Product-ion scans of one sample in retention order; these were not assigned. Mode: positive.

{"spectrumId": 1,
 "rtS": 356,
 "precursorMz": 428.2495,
 "data": [[263.139,100],[360.192,66],[397.244,64],[297.187,55],[298.176,55],[425.191,29],[197.128,27],[199.108,26],[296.197,24],[297.688,23],[250.143,19],[169.134,16],[264.142,16],[369.249,14]]}

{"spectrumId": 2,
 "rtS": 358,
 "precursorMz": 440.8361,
 "data": [[326.244,100],[213.160,33],[327.247,22],[185.165,21],[142.085,14],[116.070,13],[439.243,11],[114.090,11],[439.328,9],[388.719,9],[334.763,8],[360.192,5],[440.839,5],[230.198,5]]}

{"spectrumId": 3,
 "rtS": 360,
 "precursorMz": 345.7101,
 "data": [[130.064,100],[183.060,68],[120.079,63],[231.113,47],[215.081,43],[169.075,41],[118.064,40],[325.117,39],[108.044,39],[149.109,37],[116.068,30],[216.084,25],[147.112,24],[95.057,23]]}

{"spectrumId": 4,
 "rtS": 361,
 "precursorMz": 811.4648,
 "data": [[360.192,100],[229.154,26],[361.195,24],[263.139,23],[452.286,22],[254.151,20],[326.210,20],[244.129,18],[325.224,14],[230.112,13],[353.216,13],[424.291,11],[811.461,10],[116.069,10]]}

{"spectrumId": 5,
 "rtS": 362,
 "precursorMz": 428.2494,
 "data": [[263.139,100],[360.192,66],[297.187,66],[397.244,65],[298.177,48],[296.197,22],[197.128,20],[199.107,18],[297.688,18],[361.195,15],[264.142,15],[345.713,15],[369.249,13],[169.133,13]]}

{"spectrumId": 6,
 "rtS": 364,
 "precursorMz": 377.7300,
 "data": [[229.155,100],[296.197,27],[197.128,27],[282.194,23],[263.140,18],[170.061,17],[120.080,14],[176.128,14],[190.126,13],[169.134,12],[116.070,11],[183.149,11],[230.156,10],[225.170,9]]}

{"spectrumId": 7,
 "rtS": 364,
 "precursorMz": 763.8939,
 "data": [[244.129,100],[326.207,14],[245.131,12],[656.322,9],[147.075,8],[360.191,7],[229.155,6],[357.213,4],[263.140,4],[116.069,4],[657.327,4],[763.900,3],[217.134,3],[507.259,3]]}

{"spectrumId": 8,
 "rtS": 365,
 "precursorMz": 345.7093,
 "data": [[116.069,100],[105.032,41],[166.084,38],[189.132,34],[120.080,32],[173.076,31],[153.992,30],[132.102,30],[328.114,27],[325.127,26],[156.077,23],[126.103,23],[306.130,23],[169.134,22]]}

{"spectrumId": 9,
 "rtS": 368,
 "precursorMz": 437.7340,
 "data": [[116.070,100],[408.188,17],[275.150,10],[250.143,9],[247.156,8],[134.071,8],[234.124,5],[117.072,5],[232.134,4],[261.136,4],[309.665,3]]}

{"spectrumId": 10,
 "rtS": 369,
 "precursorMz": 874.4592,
 "data": [[549.265,100],[874.459,89],[408.188,76],[326.206,52],[275.150,51],[521.271,43],[247.155,39],[134.071,37],[600.350,36],[759.399,33],[211.144,32],[550.269,24],[234.124,21],[183.149,20]]}

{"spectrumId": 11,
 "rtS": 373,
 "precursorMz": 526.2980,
 "data": [[215.139,100],[312.170,77],[227.154,73],[171.092,61],[526.301,56],[395.228,48],[413.218,32],[181.097,31],[158.083,26],[229.155,25],[284.176,17],[267.148,16],[228.158,15],[116.070,15]]}

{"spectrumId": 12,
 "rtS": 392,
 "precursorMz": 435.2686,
 "data": [[413.276,100],[320.236,60],[413.778,45],[149.023,35],[116.069,35],[320.738,28],[159.092,24],[221.128,20],[110.070,15],[246.175,14],[414.281,14],[205.097,13],[283.120,13],[307.246,13]]}

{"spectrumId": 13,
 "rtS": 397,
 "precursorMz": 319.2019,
 "data": [[134.027,100],[184.171,32],[242.175,23],[105.069,16],[162.974,15],[120.077,14],[277.132,12],[239.106,12],[179.087,11],[123.116,11],[146.061,10],[128.071,9],[218.154,9],[162.056,8]]}

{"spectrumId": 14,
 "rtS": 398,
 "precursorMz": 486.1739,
 "data": [[116.069,100],[470.159,91],[130.085,68],[229.153,67],[182.043,43],[330.129,41],[148.059,37],[129.098,32],[273.159,32],[215.104,31],[442.160,31],[147.111,29],[415.173,27],[128.071,27]]}

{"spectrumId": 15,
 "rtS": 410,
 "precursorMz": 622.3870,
 "data": [[120.080,100],[213.123,80],[233.165,59],[622.390,50],[257.160,44],[492.315,37],[283.119,36],[186.087,31],[388.256,26],[242.151,25],[275.171,24],[157.060,23],[258.145,22],[443.125,22]]}

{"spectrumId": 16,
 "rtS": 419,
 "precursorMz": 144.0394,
 "data": [[116.049,100],[103.052,24],[97.968,10],[98.000,9],[115.054,8],[117.052,8],[95.060,6],[119.068,6],[134.919,5],[98.965,4],[124.076,4],[142.050,4],[118.908,4],[120.054,4]]}

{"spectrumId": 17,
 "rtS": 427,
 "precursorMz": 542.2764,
 "data": [[116.070,100],[136.075,40],[437.212,23],[229.156,22],[337.223,21],[183.151,21],[213.086,18],[485.739,18],[528.282,18],[437.712,15],[155.081,13],[284.161,13],[261.111,12],[486.239,10]]}

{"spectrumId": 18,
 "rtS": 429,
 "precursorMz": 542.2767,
 "data": [[116.070,100],[136.074,58],[183.150,40],[229.153,37],[337.224,27],[155.081,24],[213.088,23],[120.054,15],[475.219,14],[120.081,12],[365.216,12],[245.126,11],[261.120,11],[447.224,10]]}

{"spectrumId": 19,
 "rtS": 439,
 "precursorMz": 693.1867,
 "data": [[342.115,100],[311.150,95],[308.091,74],[220.097,69],[309.134,36],[296.128,33],[343.118,30],[179.046,27],[326.208,25],[312.159,17],[310.142,15],[309.095,14],[283.123,13],[233.059,12]]}

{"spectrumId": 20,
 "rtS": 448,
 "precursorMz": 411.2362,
 "data": [[128.070,100],[130.086,93],[320.099,50],[319.096,44],[131.048,42],[110.058,38],[126.102,34],[291.104,32],[103.052,30],[105.032,25],[284.128,22],[268.099,21],[351.171,20],[350.179,19]]}

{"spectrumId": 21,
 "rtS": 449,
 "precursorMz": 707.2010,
 "data": [[324.159,100],[356.132,27],[325.162,24],[220.096,8],[340.064,8],[211.020,5],[357.135,5],[233.105,5],[265.031,4],[130.049,4]]}

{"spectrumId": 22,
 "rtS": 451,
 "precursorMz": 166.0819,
 "data": [[120.079,100],[103.054,55],[121.077,46],[123.006,41],[150.053,40],[107.061,33],[108.068,33],[107.981,30],[104.994,28],[113.986,27],[134.928,27],[116.063,23],[100.935,21],[118.993,20]]}

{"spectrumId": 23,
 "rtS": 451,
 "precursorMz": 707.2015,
 "data": [[324.160,100],[356.131,29],[325.163,23],[439.292,15],[265.029,10],[220.095,9],[229.153,8],[211.019,7],[326.207,7],[340.063,6],[211.142,6],[233.104,5],[360.194,5],[296.128,5]]}

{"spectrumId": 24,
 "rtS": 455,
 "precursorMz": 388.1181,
 "data": [[385.121,100],[136.974,77],[147.025,54],[341.131,37],[386.120,27],[214.988,24],[149.023,23],[228.048,19],[248.972,19],[154.984,14],[230.962,12],[340.100,11],[250.085,11],[251.092,11]]}

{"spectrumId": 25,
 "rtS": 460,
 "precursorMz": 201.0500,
 "data": [[155.058,100],[127.053,74],[128.061,54],[103.053,32],[131.047,22],[98.059,20],[129.066,18],[115.053,15],[120.044,15],[145.064,15],[117.068,14],[154.072,12],[156.063,12],[197.127,9]]}

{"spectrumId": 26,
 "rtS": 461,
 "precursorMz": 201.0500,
 "data": [[155.058,100],[127.054,61],[128.061,43],[103.053,24],[131.049,17],[156.063,15],[115.052,12],[126.046,11],[117.070,10],[120.044,10],[129.067,10],[145.063,9],[154.073,8],[98.059,6]]}

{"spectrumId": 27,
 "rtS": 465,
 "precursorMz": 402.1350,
 "data": [[356.140,100],[328.146,60],[151.007,49],[152.944,48],[357.145,39],[243.057,35],[203.049,34],[197.109,32],[120.080,32],[213.120,32],[123.076,31],[134.977,30],[299.106,29],[114.052,28]]}

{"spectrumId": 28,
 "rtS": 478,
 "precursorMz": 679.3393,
 "data": [[269.128,100],[338.186,82],[366.181,51],[314.171,43],[249.123,31],[310.191,26],[463.234,26],[270.131,19],[241.134,18],[339.189,14],[367.185,12],[464.238,11],[217.118,8],[315.174,7]]}

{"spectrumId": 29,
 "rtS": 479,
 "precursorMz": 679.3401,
 "data": [[338.187,100],[269.128,100],[366.181,66],[314.171,50],[463.234,33],[249.124,32],[310.191,29],[339.188,22],[241.133,20],[270.132,16],[367.185,15],[217.117,9],[464.236,8],[315.173,8]]}

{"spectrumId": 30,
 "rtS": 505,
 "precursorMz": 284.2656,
 "data": [[192.093,100],[220.088,83],[191.086,53],[203.085,30],[202.078,22],[193.096,19],[205.102,19],[221.094,16],[105.032,15],[204.092,15],[190.077,10],[115.054,9],[219.082,9],[214.217,8]]}

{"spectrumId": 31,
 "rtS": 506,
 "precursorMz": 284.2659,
 "data": [[220.088,100],[192.093,91],[191.086,61],[203.086,37],[202.077,24],[221.091,18],[270.053,17],[205.100,16],[204.092,15],[193.098,13],[219.080,12],[190.078,10],[235.114,10],[214.217,8]]}

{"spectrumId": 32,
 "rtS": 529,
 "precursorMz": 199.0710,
 "data": [[152.061,100],[98.058,39],[153.067,37],[181.063,33],[154.073,30],[165.071,27],[128.062,20],[194.071,17],[169.133,16],[177.065,14],[155.060,13],[127.052,13],[176.059,13],[115.054,12]]}

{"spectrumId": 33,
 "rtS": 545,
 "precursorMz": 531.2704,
 "data": [[119.085,100],[170.081,17],[133.064,12],[199.048,12],[358.141,11],[382.143,9],[263.129,8],[128.070,8],[316.097,7],[188.090,7],[122.079,5],[120.090,5],[135.081,4],[129.052,4]]}

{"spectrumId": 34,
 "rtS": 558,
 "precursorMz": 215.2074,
 "data": [[192.094,100],[191.084,52],[189.071,44],[96.033,37],[215.209,36],[159.197,34],[183.148,28],[158.960,27],[138.128,25],[134.951,23],[158.191,22],[184.072,22],[98.060,21],[101.031,21]]}

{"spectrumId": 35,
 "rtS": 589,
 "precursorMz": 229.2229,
 "data": [[172.206,100],[173.208,12],[113.963,3],[125.069,3]]}

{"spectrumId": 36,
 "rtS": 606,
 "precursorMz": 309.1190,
 "data": [[281.128,100],[266.105,48],[251.081,21],[282.131,11],[136.974,11],[265.097,9],[267.108,8],[279.115,6],[295.100,4],[293.092,3],[294.095,3],[252.084,3]]}

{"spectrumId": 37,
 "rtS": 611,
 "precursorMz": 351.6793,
 "data": [[321.680,100],[312.675,79],[330.686,45],[322.180,36],[196.085,24],[256.134,21],[313.179,20],[331.188,20],[247.125,17],[304.171,16],[270.123,15],[120.080,14],[275.135,14],[233.131,13]]}

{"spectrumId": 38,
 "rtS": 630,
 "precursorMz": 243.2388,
 "data": [[243.243,100],[120.079,56],[98.058,41],[105.069,24],[186.221,23],[141.070,16],[162.945,16],[121.079,14],[104.060,11],[115.056,11],[126.966,11],[187.221,11],[175.038,11],[114.089,10]]}

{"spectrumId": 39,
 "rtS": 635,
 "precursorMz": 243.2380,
 "data": [[186.223,100],[120.079,55],[98.059,46],[105.069,35],[103.053,27],[154.073,19],[95.086,15],[153.065,14],[121.082,14],[222.126,14],[123.004,13],[139.075,11],[231.068,11],[202.072,11]]}

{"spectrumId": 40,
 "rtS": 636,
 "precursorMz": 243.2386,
 "data": [[186.221,100],[120.080,72],[105.070,20],[154.073,15],[168.917,15],[98.060,15],[126.019,14],[198.065,13],[106.074,12],[180.982,11],[139.923,10],[121.911,10],[172.109,10],[126.077,10]]}

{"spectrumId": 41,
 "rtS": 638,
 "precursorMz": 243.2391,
 "data": [[243.243,100],[186.222,52],[120.080,35],[105.069,20],[154.074,9],[132.939,8],[138.912,7],[168.916,6],[115.053,6],[164.938,6],[98.060,6],[203.080,6],[126.078,6],[215.082,6]]}

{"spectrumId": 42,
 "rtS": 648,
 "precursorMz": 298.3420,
 "data": [[298.346,100],[295.226,25],[296.230,6],[95.084,4],[226.149,2],[225.149,2],[107.083,2],[103.004,2],[119.953,1],[285.139,1],[111.039,1],[120.080,1],[134.978,1],[99.007,1]]}

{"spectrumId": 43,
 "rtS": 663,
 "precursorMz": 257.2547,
 "data": [[257.258,100],[200.238,36],[167.073,15],[201.239,11],[136.930,6],[119.083,5],[95.084,5],[153.923,5],[128.059,5],[129.112,4],[166.064,4],[182.037,4],[182.084,4],[197.124,4]]}

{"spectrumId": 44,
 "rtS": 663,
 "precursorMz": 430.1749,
 "data": [[430.176,100],[415.154,34],[372.099,23],[171.115,20],[152.950,19],[416.163,17],[396.239,16],[354.234,15],[340.970,14],[373.129,14],[177.188,14],[95.084,13],[310.139,13],[414.214,13]]}

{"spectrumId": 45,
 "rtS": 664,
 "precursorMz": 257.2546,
 "data": [[200.236,100],[101.949,50],[167.072,36],[201.241,21],[225.148,15],[170.916,15],[191.084,14],[134.954,13],[150.980,13],[97.099,11],[213.114,11],[152.950,11],[202.243,11],[168.076,10]]}

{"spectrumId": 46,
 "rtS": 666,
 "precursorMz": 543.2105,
 "data": [[543.214,100],[198.977,18],[175.030,14],[357.146,14],[515.219,13],[381.986,11],[379.025,11],[136.975,10],[411.151,10],[182.892,9],[129.105,9],[210.975,9],[252.920,9],[358.151,9]]}

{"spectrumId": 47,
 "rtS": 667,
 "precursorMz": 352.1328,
 "data": [[352.137,100],[337.113,14],[310.093,7],[322.091,5],[227.086,5],[320.128,5],[268.044,4],[197.939,4],[240.057,4],[241.031,4],[268.081,4],[323.089,4],[197.062,4],[338.116,4]]}

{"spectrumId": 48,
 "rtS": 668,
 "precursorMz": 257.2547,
 "data": [[257.258,100],[200.237,39],[201.241,5],[167.072,4],[202.241,2],[179.963,2],[118.919,2],[175.032,2],[185.132,2],[101.949,2],[169.032,2],[182.090,1],[117.072,1],[120.995,1]]}

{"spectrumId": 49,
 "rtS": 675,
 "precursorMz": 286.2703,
 "data": [[180.081,100],[181.086,28],[95.085,21],[268.263,15],[269.245,12],[109.101,5],[182.091,4],[211.142,3]]}

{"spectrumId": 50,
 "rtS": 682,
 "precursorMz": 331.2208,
 "data": [[331.222,100],[152.951,54],[154.946,52],[260.199,28],[129.101,28],[329.194,28],[95.091,24],[160.998,24],[216.196,23],[175.033,21],[156.941,19],[169.915,18],[194.959,18],[142.162,16]]}

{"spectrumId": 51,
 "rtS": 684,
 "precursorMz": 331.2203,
 "data": [[331.223,100],[213.159,18],[156.944,18],[327.381,16],[142.156,15],[154.948,15],[130.083,14],[238.003,14],[161.042,12],[184.166,12],[270.068,12],[233.038,12],[158.940,11],[152.945,11]]}

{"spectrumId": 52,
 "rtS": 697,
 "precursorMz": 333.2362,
 "data": [[333.238,100],[185.166,26],[154.947,16],[237.109,14],[147.114,12],[119.086,12],[154.963,11],[163.150,11],[255.179,11],[279.692,11],[152.952,11],[209.095,10],[105.067,10],[142.082,10]]}

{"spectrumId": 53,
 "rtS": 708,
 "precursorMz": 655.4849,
 "data": [[333.239,100],[345.240,60],[334.243,23],[346.243,12],[351.250,4],[334.273,3]]}

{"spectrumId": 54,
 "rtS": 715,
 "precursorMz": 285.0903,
 "data": [[180.081,100],[192.092,88],[220.087,69],[243.047,54],[191.086,36],[221.092,36],[202.077,25],[204.091,25],[203.083,18],[193.097,18],[210.068,13],[197.043,12],[109.062,11],[225.035,11]]}

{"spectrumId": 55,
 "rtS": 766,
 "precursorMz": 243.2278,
 "data": [[95.084,100],[105.070,71],[120.080,58],[98.061,46],[154.074,35],[137.066,33],[121.088,27],[97.099,25],[151.031,23],[107.090,22],[98.110,20],[103.072,20],[145.122,20],[171.089,20]]}

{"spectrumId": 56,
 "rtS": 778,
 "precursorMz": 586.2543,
 "data": [[586.258,100],[475.214,42],[474.205,20],[458.211,18],[476.217,11],[388.170,9],[459.214,7],[446.212,7],[447.215,3],[502.204,3],[477.223,3],[432.198,3],[443.190,2],[184.889,2]]}

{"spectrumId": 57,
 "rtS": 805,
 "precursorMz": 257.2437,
 "data": [[167.073,100],[103.073,21],[166.063,20],[95.085,18],[115.962,15],[97.100,9],[121.100,8],[141.051,8],[195.084,7],[97.064,6],[246.125,6],[110.105,6],[182.126,6],[109.100,6]]}

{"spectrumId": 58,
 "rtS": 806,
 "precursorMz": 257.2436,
 "data": [[167.073,100],[168.077,39],[107.085,27],[95.084,25],[103.074,23],[97.100,22],[101.058,13],[96.089,12],[154.065,9],[119.956,9],[117.089,8],[237.220,8],[121.100,8],[112.048,7]]}

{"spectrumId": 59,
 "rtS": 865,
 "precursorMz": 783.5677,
 "data": [[393.297,100],[413.266,55],[394.301,22],[414.270,13],[301.140,4]]}

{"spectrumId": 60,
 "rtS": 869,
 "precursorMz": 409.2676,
 "data": [[301.141,100],[189.016,23],[135.001,10],[302.142,7],[107.965,4],[406.344,4],[405.329,4],[171.006,3],[402.917,3]]}

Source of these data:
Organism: Photorhabdus or Xenorhabdus
Acquired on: impact
Preparation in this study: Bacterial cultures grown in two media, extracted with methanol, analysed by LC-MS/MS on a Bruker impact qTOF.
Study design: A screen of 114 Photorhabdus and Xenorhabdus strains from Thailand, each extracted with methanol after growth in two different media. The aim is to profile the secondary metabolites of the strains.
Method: Bruker impact qTOF LC-MS/MS
Extract: methanol
Material: bacterial culture extract
Title: PhotoXeno Thai screen
Keywords: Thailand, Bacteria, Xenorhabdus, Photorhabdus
